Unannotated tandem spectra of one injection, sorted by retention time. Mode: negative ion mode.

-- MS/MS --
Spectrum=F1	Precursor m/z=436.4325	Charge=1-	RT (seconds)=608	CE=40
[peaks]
78.958,3
267.233,26
268.237,100
269.239,5

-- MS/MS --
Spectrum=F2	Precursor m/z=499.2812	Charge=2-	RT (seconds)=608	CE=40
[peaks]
78.958,25
152.995,100
158.978,35
218.179,20
218.219,59
224.811,24
224.833,26
226.964,29
227.202,74
253.218,60
254.221,28
267.233,50
499.277,36
584.626,19

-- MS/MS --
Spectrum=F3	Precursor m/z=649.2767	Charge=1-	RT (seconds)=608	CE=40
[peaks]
78.958,100
104.953,13
121.938,9
152.995,72
171.006,33
218.748,13
219.987,10
267.231,10
421.236,15
649.279,33

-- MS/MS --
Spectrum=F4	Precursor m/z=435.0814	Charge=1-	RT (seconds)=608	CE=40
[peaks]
267.233,100

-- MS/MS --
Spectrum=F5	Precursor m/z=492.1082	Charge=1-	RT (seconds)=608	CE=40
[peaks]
78.958,15
140.011,5
196.037,9
267.232,3
295.264,100

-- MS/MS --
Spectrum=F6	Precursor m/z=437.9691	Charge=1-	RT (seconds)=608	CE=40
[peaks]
78.958,4
110.984,3
267.233,52
268.236,52
269.239,100
270.242,9

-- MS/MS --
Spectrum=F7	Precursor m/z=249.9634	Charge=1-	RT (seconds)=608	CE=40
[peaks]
112.984,100
113.988,78
175.069,11

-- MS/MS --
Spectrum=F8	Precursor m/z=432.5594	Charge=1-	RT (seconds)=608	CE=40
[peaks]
85.106,88
106.871,85
114.840,86
166.091,90
289.774,100
296.267,95

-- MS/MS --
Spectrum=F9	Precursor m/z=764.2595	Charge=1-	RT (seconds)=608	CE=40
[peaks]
68.953,8
78.958,13
81.903,7
83.965,7
112.984,35
152.994,9
196.037,23
217.769,93
295.264,100
363.258,7
492.314,28
560.296,32
641.739,9

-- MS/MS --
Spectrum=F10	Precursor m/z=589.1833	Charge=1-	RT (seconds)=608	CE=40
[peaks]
78.958,3
100.932,6
112.984,100
115.919,22
130.943,14
152.995,3
180.972,14
217.750,5
217.793,4
248.960,41
316.947,24
384.937,3

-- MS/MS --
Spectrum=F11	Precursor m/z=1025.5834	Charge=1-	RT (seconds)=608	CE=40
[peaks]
78.958,63
96.968,7
152.995,100
267.233,60
560.299,28
1025.587,33

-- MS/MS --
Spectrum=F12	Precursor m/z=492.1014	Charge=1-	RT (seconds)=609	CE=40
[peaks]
78.958,15
140.011,4
196.037,8
218.269,3
267.232,3
295.264,100

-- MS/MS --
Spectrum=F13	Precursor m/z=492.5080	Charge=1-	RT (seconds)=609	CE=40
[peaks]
78.958,14
140.011,5
196.037,9
267.233,3
295.264,100
296.267,4

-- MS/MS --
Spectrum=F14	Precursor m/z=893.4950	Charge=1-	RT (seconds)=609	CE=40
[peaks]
78.958,4
110.984,4
185.021,4
267.233,100
435.252,40
893.491,9

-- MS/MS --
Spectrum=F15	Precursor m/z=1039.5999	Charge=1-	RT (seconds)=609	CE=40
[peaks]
78.958,83
96.968,12
129.029,3
152.995,86
171.005,5
218.989,26
267.233,100
268.237,6
1007.575,57
1008.587,8

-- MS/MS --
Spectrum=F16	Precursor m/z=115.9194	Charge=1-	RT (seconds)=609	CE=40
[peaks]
99.925,29
100.925,2
115.920,100

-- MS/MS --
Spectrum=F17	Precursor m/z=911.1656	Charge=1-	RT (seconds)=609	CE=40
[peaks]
112.984,92
248.960,33
250.206,8
267.233,100
342.860,11
431.988,10
435.253,14
503.241,33
639.219,17

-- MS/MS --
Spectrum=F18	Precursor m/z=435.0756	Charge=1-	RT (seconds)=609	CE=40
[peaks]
267.233,100

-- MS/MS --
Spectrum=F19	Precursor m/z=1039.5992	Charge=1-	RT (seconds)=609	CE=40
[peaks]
78.958,86
96.968,7
111.952,4
152.995,100
218.028,33
267.233,100
268.236,6
447.330,3
699.032,4
708.227,4
739.331,5
1007.576,67
1008.591,4
1039.615,5

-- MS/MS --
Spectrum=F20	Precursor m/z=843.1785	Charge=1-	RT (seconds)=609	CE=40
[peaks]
112.984,77
180.972,11
248.960,20
267.233,100
277.806,7
334.231,8
435.252,10
503.239,34
639.215,9

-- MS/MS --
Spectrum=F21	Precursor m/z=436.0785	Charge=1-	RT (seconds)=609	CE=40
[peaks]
78.958,3
185.021,4
267.233,100
268.236,46

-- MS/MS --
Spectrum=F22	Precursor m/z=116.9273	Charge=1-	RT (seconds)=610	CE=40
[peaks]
99.925,20
100.925,5
116.928,100

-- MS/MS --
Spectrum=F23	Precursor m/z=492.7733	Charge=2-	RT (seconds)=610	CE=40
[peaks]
78.958,10
140.011,4
196.037,9
267.233,5
295.264,100
296.267,8

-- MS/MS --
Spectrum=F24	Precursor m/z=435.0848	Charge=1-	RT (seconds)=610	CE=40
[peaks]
267.233,100
268.236,4

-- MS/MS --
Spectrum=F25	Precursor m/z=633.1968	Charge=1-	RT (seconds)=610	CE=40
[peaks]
78.958,12
110.984,8
146.961,4
164.927,6
167.011,8
227.175,4
227.201,100
255.233,38
296.970,4
387.162,5
423.257,4
519.208,12

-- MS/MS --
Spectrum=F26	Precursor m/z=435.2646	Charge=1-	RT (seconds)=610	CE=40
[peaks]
267.234,100
268.236,4

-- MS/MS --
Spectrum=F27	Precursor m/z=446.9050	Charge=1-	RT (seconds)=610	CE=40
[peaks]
118.964,5
146.960,46
174.955,100
184.981,4
242.943,46
279.233,6

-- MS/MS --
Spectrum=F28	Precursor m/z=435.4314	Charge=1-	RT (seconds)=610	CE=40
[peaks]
185.021,3
267.233,100
268.236,5

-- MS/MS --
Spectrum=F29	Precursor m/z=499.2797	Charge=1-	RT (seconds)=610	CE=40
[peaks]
78.958,58
78.993,18
88.990,20
152.994,79
158.977,57
227.201,74
253.218,50
267.233,100
357.745,19

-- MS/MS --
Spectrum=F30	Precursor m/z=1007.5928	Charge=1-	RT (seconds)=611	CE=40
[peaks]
78.958,64
83.013,32
149.096,18
152.995,77
168.961,8
205.159,17
217.760,100
221.117,59
267.232,55
295.264,10
333.170,19
435.208,9
450.477,8
1007.586,87

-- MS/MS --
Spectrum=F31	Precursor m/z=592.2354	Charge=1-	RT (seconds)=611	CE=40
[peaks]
78.958,48
96.969,7
152.995,48
196.077,5
217.783,10
217.820,5
224.815,9
224.837,7
267.233,100
279.232,23
292.059,17
380.980,5
526.007,5
586.866,5

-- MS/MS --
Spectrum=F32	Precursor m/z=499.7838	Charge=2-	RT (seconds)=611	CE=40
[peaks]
78.958,37
80.412,12
88.815,13
100.819,12
142.530,13
148.251,12
152.995,72
219.769,89
227.201,82
267.232,100
339.354,13
450.382,13
701.351,16
722.750,12

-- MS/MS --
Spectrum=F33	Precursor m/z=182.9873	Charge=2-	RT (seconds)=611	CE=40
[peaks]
52.530,9
68.994,57
112.985,100
114.933,10
114.989,24
115.039,12
116.994,31
153.006,12
179.870,9
182.987,23
218.675,25
218.696,30
218.716,16
223.207,9

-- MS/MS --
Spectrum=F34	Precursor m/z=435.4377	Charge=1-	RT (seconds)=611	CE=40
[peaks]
267.233,100
268.236,6

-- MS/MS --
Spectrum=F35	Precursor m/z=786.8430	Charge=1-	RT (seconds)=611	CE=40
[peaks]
146.960,31
174.955,100
182.053,11
216.070,12
242.943,28
253.102,14
310.933,26
378.920,20

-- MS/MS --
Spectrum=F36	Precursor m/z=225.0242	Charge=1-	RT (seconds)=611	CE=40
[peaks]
204.989,37
218.265,100
225.026,68

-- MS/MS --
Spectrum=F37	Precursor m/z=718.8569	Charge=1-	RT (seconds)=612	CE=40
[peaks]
78.958,23
112.864,10
146.960,39
174.955,100
220.064,24
220.090,63
242.942,41
257.158,11
266.271,14
310.930,35
364.193,13
378.915,31

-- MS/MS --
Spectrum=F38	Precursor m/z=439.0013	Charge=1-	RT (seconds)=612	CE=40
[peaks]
78.958,11
110.985,7
164.815,8
217.755,30
217.782,57
234.161,8
267.233,19
268.236,100
269.239,53
270.242,76

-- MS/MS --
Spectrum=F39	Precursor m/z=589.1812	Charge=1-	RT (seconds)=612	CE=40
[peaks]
100.932,3
112.984,100
115.919,10
130.943,8
180.972,16
217.766,4
248.960,46
316.948,23

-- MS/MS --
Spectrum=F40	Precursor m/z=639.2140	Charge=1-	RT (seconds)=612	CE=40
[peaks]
78.958,6
110.984,4
112.984,16
167.011,3
267.233,100
268.235,4
435.251,44
503.239,24

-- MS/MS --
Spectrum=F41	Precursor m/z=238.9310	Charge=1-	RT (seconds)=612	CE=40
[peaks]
74.989,7
91.021,7
102.956,47
112.985,3
218.930,8
218.957,12
223.028,100

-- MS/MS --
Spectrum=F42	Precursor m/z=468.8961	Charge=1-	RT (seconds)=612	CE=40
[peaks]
112.984,100
228.054,35
248.960,43
284.997,36
285.778,41
377.109,33
410.128,38

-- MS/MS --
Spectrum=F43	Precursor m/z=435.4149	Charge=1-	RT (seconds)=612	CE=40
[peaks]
267.233,100
268.236,7

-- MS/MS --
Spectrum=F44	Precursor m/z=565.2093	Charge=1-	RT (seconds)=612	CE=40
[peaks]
50.023,16
78.958,48
91.987,14
152.996,33
167.010,26
217.821,100
217.848,74
267.233,16
268.976,24
469.042,15
506.955,18
519.207,42

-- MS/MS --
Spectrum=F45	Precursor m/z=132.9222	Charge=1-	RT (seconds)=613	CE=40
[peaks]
100.932,4
115.920,100
116.920,9
117.917,5
132.922,11

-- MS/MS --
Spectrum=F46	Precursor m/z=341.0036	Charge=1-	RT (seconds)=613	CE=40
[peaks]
83.101,12
216.987,15
217.812,100
217.839,58
236.997,23
243.262,13
253.013,13
257.002,14
279.938,11
315.808,12

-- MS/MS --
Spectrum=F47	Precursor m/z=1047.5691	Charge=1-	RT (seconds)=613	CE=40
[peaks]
78.958,58
96.968,5
112.984,13
152.995,100
196.038,4
223.848,7
248.960,6
267.232,82
268.236,5
316.947,5
421.241,3
503.236,3
560.299,11
1047.569,46

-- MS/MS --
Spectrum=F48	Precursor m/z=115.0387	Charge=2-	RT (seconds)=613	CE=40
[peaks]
97.930,4
99.925,100

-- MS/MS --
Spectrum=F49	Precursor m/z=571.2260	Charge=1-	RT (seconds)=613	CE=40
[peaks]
78.958,5
112.985,5
217.839,5
267.233,100
268.237,3
435.251,42
503.237,21

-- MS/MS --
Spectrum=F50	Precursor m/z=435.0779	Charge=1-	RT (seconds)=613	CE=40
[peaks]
267.233,100

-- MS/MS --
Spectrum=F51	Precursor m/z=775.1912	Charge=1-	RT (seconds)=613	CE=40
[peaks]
98.000,6
112.984,47
150.051,6
218.793,51
267.233,100
327.161,7
347.975,7
435.255,18
471.053,7
503.239,40
643.625,7

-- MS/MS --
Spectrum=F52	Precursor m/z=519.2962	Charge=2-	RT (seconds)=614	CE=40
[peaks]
78.958,17
110.975,4
152.995,26
218.335,7
218.361,7
267.233,100
268.236,7
519.300,12
617.361,4
771.367,10

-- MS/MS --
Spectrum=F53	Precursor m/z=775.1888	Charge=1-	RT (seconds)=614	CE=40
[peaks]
112.985,57
217.825,99
238.915,9
248.959,10
267.234,100
435.249,19
503.240,31
656.474,8
668.461,8

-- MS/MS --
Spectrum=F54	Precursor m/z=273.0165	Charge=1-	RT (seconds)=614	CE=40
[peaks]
89.023,51
92.994,88
158.978,66
210.049,58
220.767,78
224.824,70
232.982,90
252.990,100

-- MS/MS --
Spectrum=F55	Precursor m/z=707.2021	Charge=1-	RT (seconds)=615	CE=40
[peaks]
58.994,4
78.958,6
110.984,5
112.984,28
124.011,4
169.857,4
180.972,6
185.020,4
218.144,34
218.170,9
267.233,100
435.252,27
503.239,43
571.222,7

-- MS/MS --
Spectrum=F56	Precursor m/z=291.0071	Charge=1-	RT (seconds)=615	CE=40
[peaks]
86.985,24
87.915,13
112.985,74
166.992,15
186.998,47
202.992,17
217.788,66
217.814,100
222.960,16
250.993,20
253.216,19
289.008,13

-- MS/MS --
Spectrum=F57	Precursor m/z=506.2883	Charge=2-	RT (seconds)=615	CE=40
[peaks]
78.958,13
152.995,28
220.105,4
227.200,4
238.047,4
255.232,15
267.233,100
268.237,5
295.264,7
506.288,70

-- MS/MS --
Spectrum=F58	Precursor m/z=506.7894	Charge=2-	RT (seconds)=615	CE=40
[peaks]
78.958,13
152.995,31
218.154,6
227.201,5
255.233,20
267.233,100
268.236,8
295.264,8

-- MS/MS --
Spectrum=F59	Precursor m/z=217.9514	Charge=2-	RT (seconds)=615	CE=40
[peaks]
52.312,60
69.963,73
70.265,60
99.925,100
147.754,54
149.058,53
171.947,91
222.041,61
224.805,91
224.827,96

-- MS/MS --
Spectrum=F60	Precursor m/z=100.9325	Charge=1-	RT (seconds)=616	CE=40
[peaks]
83.929,1
86.000,3
100.932,100

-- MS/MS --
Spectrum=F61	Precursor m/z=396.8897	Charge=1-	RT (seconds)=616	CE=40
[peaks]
90.932,69
95.867,11
102.932,13
146.922,52
192.928,59
208.913,11
219.926,55
227.201,29
228.205,100
229.208,14

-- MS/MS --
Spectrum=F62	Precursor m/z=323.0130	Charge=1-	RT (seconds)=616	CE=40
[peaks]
56.061,55
178.992,71
224.909,54
255.232,100

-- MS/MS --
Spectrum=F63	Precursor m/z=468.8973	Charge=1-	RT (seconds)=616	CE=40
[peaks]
112.984,40
137.103,14
219.006,100
248.958,15
409.430,14
432.840,13
442.449,15

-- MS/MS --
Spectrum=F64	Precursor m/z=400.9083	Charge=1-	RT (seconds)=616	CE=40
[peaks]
51.965,19
112.984,100
140.826,24
194.081,44
198.946,21
218.960,34
219.000,46
224.801,29
224.823,31
228.989,26
276.988,29
371.432,27

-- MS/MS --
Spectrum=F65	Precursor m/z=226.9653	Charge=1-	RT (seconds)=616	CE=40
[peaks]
62.886,4
70.998,6
86.993,14
92.995,4
102.987,14
114.987,20
130.982,90
142.991,9
158.977,100
159.003,4
159.979,5
162.998,9
206.987,4

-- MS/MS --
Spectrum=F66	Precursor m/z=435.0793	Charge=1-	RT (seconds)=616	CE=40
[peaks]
78.958,4
267.233,100

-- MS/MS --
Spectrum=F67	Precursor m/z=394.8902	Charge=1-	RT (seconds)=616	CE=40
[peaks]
78.958,6
102.948,17
110.984,4
146.937,19
167.011,7
190.928,19
217.980,7
218.007,19
227.175,4
227.201,100
258.917,3

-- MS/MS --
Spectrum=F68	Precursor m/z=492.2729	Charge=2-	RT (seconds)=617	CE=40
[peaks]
78.958,15
140.011,7
152.995,15
196.037,10
218.265,12
227.201,15
255.232,6
256.236,16
267.233,44
295.264,100
424.254,13

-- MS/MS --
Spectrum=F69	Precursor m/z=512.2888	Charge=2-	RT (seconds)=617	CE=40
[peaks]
78.958,12
152.995,31
217.624,4
267.233,100
268.236,8
512.288,24
603.341,5
757.346,13

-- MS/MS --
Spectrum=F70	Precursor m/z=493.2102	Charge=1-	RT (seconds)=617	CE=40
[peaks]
78.958,46
93.879,9
152.995,43
227.201,37
228.205,19
255.234,10
267.232,100
268.237,48
270.720,9
295.264,45
296.267,88
425.258,12
435.252,18
493.211,18

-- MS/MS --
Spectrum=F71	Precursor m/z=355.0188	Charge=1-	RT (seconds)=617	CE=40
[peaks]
51.717,19
111.554,25
154.397,22
221.057,100

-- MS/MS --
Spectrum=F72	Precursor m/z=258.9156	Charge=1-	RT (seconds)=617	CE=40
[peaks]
87.112,23
102.948,100
146.937,72
154.993,59
174.998,49
177.065,23
190.927,31
190.992,44
192.988,41
218.988,31
238.993,52

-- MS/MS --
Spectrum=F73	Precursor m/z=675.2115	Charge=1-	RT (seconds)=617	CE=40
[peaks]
78.958,31
100.933,11
112.984,8
115.920,22
130.943,31
198.931,13
217.857,100
267.234,18
268.238,19
334.909,11
337.974,15
379.985,14
480.683,8
618.282,8

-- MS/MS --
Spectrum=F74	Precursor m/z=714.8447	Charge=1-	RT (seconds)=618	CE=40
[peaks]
52.987,4
78.958,6
102.955,24
109.850,4
112.985,17
140.010,4
178.110,5
199.984,4
218.009,51
238.932,9
267.233,100
268.236,12
280.234,5
306.920,14

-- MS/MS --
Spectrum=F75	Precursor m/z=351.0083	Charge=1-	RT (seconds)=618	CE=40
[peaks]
56.923,66
101.069,64
178.992,78
290.985,100

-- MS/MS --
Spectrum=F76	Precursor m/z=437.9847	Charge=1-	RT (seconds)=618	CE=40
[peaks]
78.958,12
110.984,5
167.010,4
217.842,25
267.233,49
268.237,57
269.240,100
270.242,7

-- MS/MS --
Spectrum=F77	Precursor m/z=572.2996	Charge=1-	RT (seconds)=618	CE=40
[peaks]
78.958,32
152.995,22
220.081,43
267.233,100
268.236,75
436.256,33
504.236,15
572.302,38

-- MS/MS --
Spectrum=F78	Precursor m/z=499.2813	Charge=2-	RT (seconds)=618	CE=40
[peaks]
78.958,22
152.995,57
158.977,51
207.943,15
213.901,17
219.769,100
226.965,32
227.202,60
253.218,41
267.233,55
282.539,15
294.954,19
499.279,46
505.364,17

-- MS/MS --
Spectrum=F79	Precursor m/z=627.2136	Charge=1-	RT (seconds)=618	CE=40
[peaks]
78.958,15
112.984,23
138.034,9
181.086,8
191.909,10
218.947,10
255.233,100
423.253,41
491.243,32
556.559,12

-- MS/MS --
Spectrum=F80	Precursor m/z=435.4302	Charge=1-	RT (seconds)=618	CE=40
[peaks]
78.958,5
110.984,4
167.011,5
267.233,100
268.236,5

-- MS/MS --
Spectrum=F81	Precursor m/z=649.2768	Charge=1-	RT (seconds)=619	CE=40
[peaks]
69.997,8
78.958,100
96.968,11
104.953,23
152.995,81
171.005,57
172.090,11
308.918,13
421.240,16
649.277,31

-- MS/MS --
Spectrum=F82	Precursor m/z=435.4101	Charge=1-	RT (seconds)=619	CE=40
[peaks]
78.958,6
110.984,4
167.011,5
267.233,100
268.236,6

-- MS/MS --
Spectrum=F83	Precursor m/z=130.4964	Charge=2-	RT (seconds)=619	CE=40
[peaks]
100.932,28
115.920,100
217.843,8

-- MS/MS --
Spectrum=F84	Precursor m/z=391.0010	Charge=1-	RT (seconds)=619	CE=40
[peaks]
153.139,43
266.986,100
302.987,48

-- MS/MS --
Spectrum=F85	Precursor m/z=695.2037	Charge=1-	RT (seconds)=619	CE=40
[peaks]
78.958,16
97.900,14
112.984,42
116.114,15
141.175,14
154.057,15
178.815,14
186.145,15
224.818,24
255.232,100
423.251,29
491.241,54
563.301,16
567.469,17

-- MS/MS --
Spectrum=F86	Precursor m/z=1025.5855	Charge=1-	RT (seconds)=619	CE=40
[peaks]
78.958,68
96.968,7
152.995,100
267.233,61
421.236,3
560.299,35
603.342,4
1025.587,36

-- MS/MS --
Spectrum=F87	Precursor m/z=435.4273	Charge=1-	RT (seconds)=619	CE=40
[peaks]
78.958,8
110.984,6
167.010,7
267.233,100
268.236,5

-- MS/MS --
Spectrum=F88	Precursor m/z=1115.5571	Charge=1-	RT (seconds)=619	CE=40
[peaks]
78.958,55
96.968,5
112.985,7
152.995,100
267.233,70
268.236,4
475.028,5
560.304,5
743.270,5
779.324,7
977.294,5
1047.567,50
1048.580,5

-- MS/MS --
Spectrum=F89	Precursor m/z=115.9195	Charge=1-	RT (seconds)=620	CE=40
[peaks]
99.925,31
100.925,2
115.920,100

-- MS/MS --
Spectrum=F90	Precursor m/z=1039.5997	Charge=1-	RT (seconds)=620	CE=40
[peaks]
78.958,98
96.968,11
152.995,100
267.233,79
267.265,5
1007.574,64
1008.575,10

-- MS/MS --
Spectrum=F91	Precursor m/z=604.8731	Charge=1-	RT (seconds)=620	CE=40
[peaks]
78.958,64
96.968,4
110.984,3
112.984,14
152.995,98
227.201,100
248.960,7
267.233,63
268.237,22
292.059,10
421.235,18
560.301,28
561.305,8

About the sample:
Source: Edwardsiella tarda
Acquired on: Agilent 6470A
Treatment: exogenous L-arginine
Strain: ATCC 15947
Time: 5 h
Medium: M9 minimal medium
Material: Bacterial cells
Sample: sample source: Wild-type
Project: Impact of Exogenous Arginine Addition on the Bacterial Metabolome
